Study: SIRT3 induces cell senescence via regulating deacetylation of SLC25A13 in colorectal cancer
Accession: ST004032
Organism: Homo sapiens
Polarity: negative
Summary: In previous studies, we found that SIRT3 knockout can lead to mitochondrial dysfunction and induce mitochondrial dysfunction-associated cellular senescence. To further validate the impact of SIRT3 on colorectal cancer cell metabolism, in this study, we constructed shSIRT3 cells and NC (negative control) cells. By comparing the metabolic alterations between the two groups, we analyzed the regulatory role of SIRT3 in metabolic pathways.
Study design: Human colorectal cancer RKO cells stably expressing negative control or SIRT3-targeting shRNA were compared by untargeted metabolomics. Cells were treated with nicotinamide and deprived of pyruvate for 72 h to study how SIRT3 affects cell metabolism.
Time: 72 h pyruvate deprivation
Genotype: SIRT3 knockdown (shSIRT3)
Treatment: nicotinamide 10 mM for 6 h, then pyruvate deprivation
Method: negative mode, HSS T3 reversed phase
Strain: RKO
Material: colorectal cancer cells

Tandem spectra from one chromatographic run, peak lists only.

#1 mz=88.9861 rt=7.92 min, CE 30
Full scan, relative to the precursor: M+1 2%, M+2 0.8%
mz,intensity
88.9861,606
87.0070,26
71.0119,22
60.9913,999
59.0122,29

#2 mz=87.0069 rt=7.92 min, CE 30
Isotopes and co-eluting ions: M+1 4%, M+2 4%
mz,intensity
87.0069,999
84.5531,16
69.5347,78
59.0121,39

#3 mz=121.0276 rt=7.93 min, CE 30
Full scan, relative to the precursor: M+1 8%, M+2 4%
mz,intensity
121.0276,999
108.0198,11
94.0279,151
93.0326,9
66.0330,8
61.9865,11

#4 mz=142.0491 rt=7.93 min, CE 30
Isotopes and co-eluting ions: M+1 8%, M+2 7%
mz,intensity
142.0492,999
123.9010,49
114.0544,65
99.0434,114
69.9426,46
57.9221,42

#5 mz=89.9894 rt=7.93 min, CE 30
mz,intensity
89.9896,898
83.9190,104
72.0153,100
70.0493,207
62.9955,640
61.9946,890
60.9914,999

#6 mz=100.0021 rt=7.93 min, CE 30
mz,intensity
100.0021,999
73.0278,311
72.9914,302
71.0119,43
59.0121,63
57.9087,26
57.0329,508
55.0171,36

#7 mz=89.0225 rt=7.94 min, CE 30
mz,intensity
89.0225,999
87.0069,21
71.0120,30
60.9913,612
59.0121,16

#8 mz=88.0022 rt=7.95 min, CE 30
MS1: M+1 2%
mz,intensity
71.0119,34
60.9913,999
59.0122,24

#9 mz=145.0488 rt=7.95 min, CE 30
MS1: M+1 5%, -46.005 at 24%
mz,intensity
145.0487,577
128.0335,99
127.0380,80
103.9185,81
102.0540,301
102.0332,526
101.9500,108
101.0589,999
99.0798,136
83.0483,806
81.0327,96

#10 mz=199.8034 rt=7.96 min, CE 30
mz,intensity
199.8034,999
164.8344,582
162.8373,642
156.8985,26
156.1011,21
143.9077,60
139.1105,20
125.8973,20
124.8895,37
110.9681,167
103.9183,127
88.9862,72
61.9865,29

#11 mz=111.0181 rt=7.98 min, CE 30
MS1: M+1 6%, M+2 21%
mz,intensity
111.0181,999
104.0839,7
83.0482,10
83.0119,12
68.0122,7
67.0283,10
67.0171,12
54.0674,6

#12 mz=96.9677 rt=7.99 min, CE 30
mz,intensity
96.9678,172
78.9572,999

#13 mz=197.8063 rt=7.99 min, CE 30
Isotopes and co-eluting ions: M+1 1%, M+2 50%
mz,intensity
197.8064,999
169.9054,21
162.8374,924
160.8403,355
154.9035,20
153.8981,33
141.9107,71
123.9002,32
122.8923,33
103.9183,129
61.9867,29

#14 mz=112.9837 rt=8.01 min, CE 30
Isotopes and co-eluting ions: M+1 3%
mz,intensity
112.9836,37
85.0276,163
72.0071,26
71.0118,65
69.0328,236
68.9938,999
57.0326,27

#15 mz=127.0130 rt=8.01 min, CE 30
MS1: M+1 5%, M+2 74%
mz,intensity
127.0128,999
100.0386,45
84.0437,126
83.0483,105
82.0280,255

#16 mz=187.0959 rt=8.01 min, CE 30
mz,intensity
187.0957,720
159.8771,614
157.8614,117
143.8971,42
141.8663,999
126.0989,60
125.8712,200
125.0953,925
123.9444,50
116.9267,107
115.9188,150
100.9315,47
99.9239,263
97.0637,47
87.9235,79
78.9571,60
61.9866,182
59.0120,63

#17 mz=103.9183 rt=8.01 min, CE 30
mz,intensity
103.9183,999
89.0520,7
87.9234,14
75.0069,111
74.0229,11
72.9912,123
72.0072,9
68.0119,79
67.9303,8
59.0120,56

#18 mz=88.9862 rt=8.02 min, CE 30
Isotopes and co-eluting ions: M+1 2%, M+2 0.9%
mz,intensity
88.9862,638
87.0070,40
71.0119,27
60.9913,999

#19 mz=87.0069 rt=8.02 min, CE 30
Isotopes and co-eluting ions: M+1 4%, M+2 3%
mz,intensity
87.0069,999
83.0893,15
82.9551,17
59.0120,34

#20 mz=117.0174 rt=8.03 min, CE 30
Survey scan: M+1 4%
mz,intensity
117.0174,228
99.9240,77
99.0069,99
74.0309,41
74.0229,77
73.0277,999
72.0073,48
71.0484,25
59.0119,45

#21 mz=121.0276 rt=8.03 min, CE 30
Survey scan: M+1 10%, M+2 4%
mz,intensity
121.0276,999
108.0196,12
94.0279,180
93.0325,9
68.9199,5
66.0330,13

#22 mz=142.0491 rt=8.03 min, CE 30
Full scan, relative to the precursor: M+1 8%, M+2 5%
mz,intensity
142.0491,999
114.0545,52
99.0435,158
71.0116,50
59.0114,36

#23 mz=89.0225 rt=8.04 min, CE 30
mz,intensity
89.0225,999
87.0072,23
71.0120,36
60.9913,534
59.0121,17

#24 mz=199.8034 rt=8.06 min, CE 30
mz,intensity
183.1010,311
160.8109,101
159.1852,85
156.1012,548
156.0650,150
143.9072,133
140.0329,101
139.1109,513
139.0748,114
123.0434,79
110.9681,999
110.0231,164
98.0226,92
88.9862,629
84.1008,77
59.0120,322
58.0280,85
56.0421,78

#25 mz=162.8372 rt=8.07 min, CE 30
mz,intensity
162.8376,91
136.0386,526
135.0419,82
135.0289,346
133.0136,118
121.0390,112
120.0438,634
119.0484,999
119.0113,109
103.9185,115
101.0224,162
93.0327,601
86.0354,73
78.9168,111
71.0362,122

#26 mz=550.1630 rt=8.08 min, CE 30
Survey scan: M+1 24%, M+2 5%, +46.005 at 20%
mz,intensity
283.0875,60
282.0831,622
268.0754,80
267.0724,999
150.0403,407
135.0293,280

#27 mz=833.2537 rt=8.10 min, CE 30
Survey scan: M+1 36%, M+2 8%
mz,intensity
283.0888,38
283.0664,59
282.0832,999
268.0754,25
267.0723,397
151.0247,34
150.0403,391
135.0292,65
78.9572,22

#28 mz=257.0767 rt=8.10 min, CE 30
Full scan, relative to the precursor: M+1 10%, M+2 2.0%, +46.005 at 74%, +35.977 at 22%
mz,intensity
257.0767,999
214.0706,175
184.0598,32
168.0488,31
167.0444,563
154.0490,35
142.0490,53
136.0386,15
132.0285,23
126.0292,18
125.0338,404
124.0385,576
122.0594,20
111.0432,21
98.0591,26
96.0437,60
96.0186,13
80.0487,41

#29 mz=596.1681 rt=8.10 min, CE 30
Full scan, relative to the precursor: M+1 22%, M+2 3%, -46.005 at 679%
mz,intensity
461.0898,164
445.0777,179
328.0448,100
306.0735,219
304.0596,66
272.0876,76
267.0746,101
240.2236,57
226.2701,53
195.0046,212
150.0409,377
143.0441,196
135.0495,60
135.0291,99
134.0451,694
128.0333,94
96.9678,377
78.9571,999

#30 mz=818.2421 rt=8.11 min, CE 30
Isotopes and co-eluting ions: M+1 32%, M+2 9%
mz,intensity
283.0887,38
282.0832,459
268.0752,72
267.0724,999
150.0403,190
135.0293,174

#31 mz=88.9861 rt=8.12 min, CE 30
mz,intensity
88.9862,660
73.0245,41
71.0119,181
60.9913,999

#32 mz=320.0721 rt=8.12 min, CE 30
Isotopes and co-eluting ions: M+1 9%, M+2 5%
mz,intensity
282.0829,191
259.1108,31
259.0742,36
220.0636,22
195.0047,216
150.0403,158
125.0337,78
118.0490,46
96.9678,49
78.9572,117
61.9866,999

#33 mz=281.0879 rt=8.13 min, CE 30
mz,intensity
281.0878,108
150.0403,999
135.0293,57
133.0137,61

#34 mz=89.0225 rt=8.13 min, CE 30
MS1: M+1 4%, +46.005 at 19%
mz,intensity
89.0225,999
87.0068,21
71.0121,35
60.9913,118
59.0119,15

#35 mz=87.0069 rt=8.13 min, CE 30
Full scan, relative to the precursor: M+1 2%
mz,intensity
87.0069,999
68.3189,156
62.7056,19
59.0122,69
50.1470,20

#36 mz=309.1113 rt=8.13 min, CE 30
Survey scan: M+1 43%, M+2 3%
mz,intensity
309.1112,508
291.0986,23
282.0057,117
263.9954,79
238.0161,34
220.0052,201
217.1181,53
195.0429,329
185.0550,22
178.0717,911
171.9321,31
146.0804,117
133.0139,42
127.9420,34
124.0055,999
103.9183,25
79.9554,67
78.9572,32

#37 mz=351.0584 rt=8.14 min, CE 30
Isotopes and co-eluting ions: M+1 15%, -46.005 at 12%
mz,intensity
351.0576,91
317.0764,39
239.0312,78
124.9991,44
112.0215,26
111.0181,999
78.9572,56

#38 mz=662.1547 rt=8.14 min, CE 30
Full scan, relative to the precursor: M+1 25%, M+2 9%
mz,intensity
662.1547,898
644.1450,52
564.1789,90
390.0614,42
389.0597,470
357.0875,311
355.0721,51
309.0936,278
286.0484,39
277.1211,48
275.1062,140
254.0773,61
146.0803,55
143.0444,38
128.0334,102
125.0336,58
96.9678,219
78.9572,999

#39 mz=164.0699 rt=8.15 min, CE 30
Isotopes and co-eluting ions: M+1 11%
mz,intensity
164.0699,740
148.0466,77
147.0433,999
91.0535,28
72.0073,307

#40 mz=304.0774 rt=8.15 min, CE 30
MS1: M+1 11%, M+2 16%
mz,intensity
125.0336,22
96.9674,26
78.9570,82
67.9195,75
67.9156,37
61.9866,999

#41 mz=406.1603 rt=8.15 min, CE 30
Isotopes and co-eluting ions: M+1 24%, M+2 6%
mz,intensity
241.0815,27
165.0735,70
164.0699,999
147.0433,141
143.0443,22
96.9677,135
78.9572,41
72.0073,32

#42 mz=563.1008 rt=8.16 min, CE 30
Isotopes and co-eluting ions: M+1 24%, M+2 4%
mz,intensity
563.1006,558
451.0742,97
337.0428,29
323.0266,58
306.0739,21
225.0155,98
134.0453,35
128.0336,21
112.0213,29
111.0181,999
96.9677,58
78.9572,167

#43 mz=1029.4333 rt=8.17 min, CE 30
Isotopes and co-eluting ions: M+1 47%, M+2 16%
mz,intensity
1029.4333,183
985.4421,23
739.3412,202
738.3391,999
356.2006,44
355.1972,456
266.1497,41
242.1859,25
222.1596,24
187.1071,50
142.0491,168
126.0541,26
88.0385,179
87.0069,38
85.0388,110
83.0120,87
82.0408,41
82.0353,24

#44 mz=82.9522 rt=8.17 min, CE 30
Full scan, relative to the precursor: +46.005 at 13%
mz,intensity
82.9523,999
66.9574,38

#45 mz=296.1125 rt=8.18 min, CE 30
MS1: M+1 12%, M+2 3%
mz,intensity
236.0911,26
207.0844,26
206.0807,290
174.0907,51
165.0732,75
164.0697,999
164.0560,131
156.0802,24
150.0403,61
149.0590,62
147.0432,125
144.0800,176
101.0225,177
72.0071,27

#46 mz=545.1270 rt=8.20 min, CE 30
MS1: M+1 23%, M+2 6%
mz,intensity
545.1270,279
419.0845,153
321.0482,40
293.0421,22
195.0048,114
126.0372,30
125.0338,999
78.9572,68

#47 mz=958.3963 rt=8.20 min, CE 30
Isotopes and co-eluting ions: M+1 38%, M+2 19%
mz,intensity
958.3929,23
914.4077,22
668.3047,186
667.3019,999
284.1603,213
171.1485,38
167.0808,82
142.0491,115
116.0698,167
87.0069,29
83.0120,74

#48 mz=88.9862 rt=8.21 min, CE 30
mz,intensity
88.9862,552
87.0069,255
71.0120,342
68.9750,76
68.9715,170
60.9913,999
59.0120,270

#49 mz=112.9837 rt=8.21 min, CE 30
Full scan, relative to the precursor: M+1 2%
mz,intensity
112.9837,56
96.0073,186
86.0229,116
85.0274,171
72.9910,58
72.0071,80
71.0118,53
69.0328,201
68.9939,999
58.0278,23
57.0327,27

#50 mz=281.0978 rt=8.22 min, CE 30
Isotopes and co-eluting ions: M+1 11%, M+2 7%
mz,intensity
218.1018,31
150.0403,999
133.0134,49
61.9866,687

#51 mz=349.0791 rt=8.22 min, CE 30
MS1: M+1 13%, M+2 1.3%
mz,intensity
349.0791,59
223.0362,74
205.0255,48
126.0374,39
125.0337,999
124.9991,52
78.9571,34

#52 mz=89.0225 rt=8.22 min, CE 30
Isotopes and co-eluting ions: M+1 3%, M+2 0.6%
mz,intensity
89.0225,999
87.0068,27
71.0121,31
60.9913,79
59.0120,26

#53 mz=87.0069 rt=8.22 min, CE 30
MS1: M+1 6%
mz,intensity
87.0069,999
83.0085,22
59.0119,139

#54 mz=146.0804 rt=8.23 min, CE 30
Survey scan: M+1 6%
mz,intensity
146.0804,807
116.0702,95
102.9470,191
102.0330,110
99.0432,313
91.0012,27
87.9236,61
75.0075,29
72.0515,42
71.0484,999

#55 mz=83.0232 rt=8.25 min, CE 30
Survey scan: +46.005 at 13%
mz,intensity
83.0232,999
66.9574,47

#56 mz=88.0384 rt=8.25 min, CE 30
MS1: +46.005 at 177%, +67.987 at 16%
mz,intensity
88.0384,551
80.8829,77
71.0120,526
60.9914,999
59.0120,324

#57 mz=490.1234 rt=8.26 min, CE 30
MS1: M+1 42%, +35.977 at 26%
mz,intensity
490.1215,59
372.0330,69
346.0548,57
306.0752,63
304.0117,71
272.0848,29
272.0204,246
271.0135,999
270.0058,71
254.0764,25
241.0026,60
210.9999,24
148.9395,32
143.0443,50
129.9214,241
128.0334,46
96.9677,43
78.9572,102

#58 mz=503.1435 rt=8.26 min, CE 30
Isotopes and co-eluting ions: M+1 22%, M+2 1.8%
mz,intensity
503.1443,73
307.0782,80
306.0752,999
304.0596,47
288.0645,73
272.0876,276
254.0770,171
210.0869,122
179.0445,119
177.0323,50
160.0056,149
152.0699,55
146.0440,48
143.0443,400
128.0334,289
99.0545,35
86.0228,32
74.0229,58

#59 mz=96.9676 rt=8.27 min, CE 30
mz,intensity
96.9678,172
78.9572,999

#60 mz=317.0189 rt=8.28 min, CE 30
mz,intensity
299.1237,152
282.0824,212
281.1127,295
272.0212,347
271.0135,723
270.0063,198
200.0546,211
181.0600,265
156.0646,358
150.0405,160
145.0597,186
129.9214,389
128.0333,200
116.0698,292
114.0541,999
99.9239,193
96.9679,205
78.9571,168
